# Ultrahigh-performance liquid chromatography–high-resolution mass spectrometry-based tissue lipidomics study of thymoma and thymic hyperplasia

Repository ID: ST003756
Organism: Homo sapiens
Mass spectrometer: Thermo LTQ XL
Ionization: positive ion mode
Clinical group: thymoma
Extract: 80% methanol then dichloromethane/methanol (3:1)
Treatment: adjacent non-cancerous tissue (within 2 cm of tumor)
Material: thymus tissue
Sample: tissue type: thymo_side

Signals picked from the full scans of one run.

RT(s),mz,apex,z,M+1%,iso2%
993,118.086,1.3e5,-,-,-
993,103.111,1.2e5,-,-,-
993,886.784,1.2e5,1,49,15
994,948.801,5.3e5,1,59,-
994,121.122,4.4e5,-,-,-
994,884.770,2.1e5,1,48,-
994,976.830,1.5e5,1,55,20
995,950.815,6.6e5,1,54,13
996,922.787,1.5e6,1,66,-
996,102.127,4.8e5,-,-,-
996,102.533,8.8e4,-,-,-
998,768.706,1.5e5,1,44,-
999,794.724,1.1e6,1,53,8
999,876.791,1.6e5,-,-,-
1001,846.756,7.8e6,1,58,24
1001,820.740,3.3e6,1,58,21
1003,872.772,2.8e7,1,61,22
1003,898.786,1.9e7,1,64,-
1003,100.090,4.2e5,-,-,-
1003,873.747,1.5e5,1,16,-
1003,899.760,9.7e4,1,31,18
1004,926.816,2.2e6,1,61,13
1004,121.122,6.8e5,-,-,-
1004,100.202,1.4e5,-,-,-
1004,948.799,3.9e5,1,58,-
1004,102.981,1.2e5,-,-,-
1004,877.722,1.0e5,1,51,21
1006,121.122,7.0e5,-,-,-
1007,174.160,1.2e5,1,5,-
1008,102.127,4.5e5,-,-,-
1010,860.771,1.1e6,1,57,24
1010,950.817,7.4e5,1,67,-
1010,782.722,1.5e5,1,41,-
1010,978.846,1.4e5,1,57,19
1010,103.111,1.3e5,-,-,-
1011,886.786,7.8e5,1,57,-
1011,834.755,6.6e5,1,53,28
1011,914.815,2.1e5,1,46,13
1012,808.739,5.2e5,1,50,8
1013,924.801,1.7e6,1,64,-
1013,121.122,6.3e5,-,-,-
1013,952.830,5.2e5,1,55,14
1013,102.127,5.1e5,1,5,-
1013,102.757,1.0e5,-,-,-
1016,100.202,2.1e5,-,-,-
1018,100.314,4.3e5,-,-,-
1018,822.755,3.2e6,1,55,11
1019,100.090,1.4e6,3,12,-
1020,874.787,4.6e7,1,61,21
1020,900.802,2.3e7,1,63,38
1020,848.772,1.1e7,1,60,18
1020,928.831,1.9e6,-,-,-
1020,100.314,4.8e5,-,-,-
1020,796.738,2.3e5,1,56,13
1020,875.761,2.3e5,1,46,5
1020,103.205,9.2e4,-,-,-
1020,902.783,8.8e4,1,29,-
1021,926.815,1.0e6,1,60,2
1021,100.202,8.6e5,-,-,-
1023,929.834,1.1e6,1,20,4
1023,103.111,1.4e5,1,7,-
1023,879.737,8.7e4,-,-,-
1024,121.122,8.0e5,-,-,-
1024,102.091,8.2e4,-,-,-
1026,952.831,4.1e5,1,52,-
1027,862.787,1.5e6,1,60,20
1027,888.802,1.4e6,1,60,-
1027,836.771,8.1e5,1,48,8
1027,914.814,1.5e5,1,52,-
1028,102.127,4.9e5,1,5,-
1028,916.831,3.9e5,1,47,10
1028,810.754,2.5e5,1,45,9
1029,118.086,1.4e5,-,-,-
1030,824.771,1.4e6,1,56,12
1030,121.122,6.1e5,-,-,-
1030,853.804,2.1e5,1,18,4
1031,102.127,4.6e5,1,6,-
1031,100.426,1.3e5,-,-,-
1036,876.803,3.5e7,1,61,21
1036,902.817,2.1e7,1,64,38
1036,930.846,2.1e6,1,54,-
1036,928.831,1.5e6,1,61,-
1036,100.314,1.2e6,3,11,-
1036,100.426,7.7e5,-,-,-
1036,100.538,4.3e5,-,-,-
1036,103.429,1.1e5,-,-,-
1036,877.849,8.0e4,1,32,-
1037,850.787,8.3e6,1,57,17
1037,956.860,7.9e4,1,80,-
1038,121.122,8.4e5,-,-,-
1038,881.754,9.6e4,1,60,14
1038,932.852,2.6e5,1,17,-
1039,121.122,7.8e5,-,-,-
1039,876.753,8.3e4,-,-,-
1041,121.122,8.5e5,-,-,-
1041,103.111,1.5e5,-,-,-
1043,102.127,5.4e5,-,-,-
1044,890.817,9.9e5,1,58,23
1044,864.802,5.1e5,1,55,10
1044,918.846,2.7e5,1,50,10
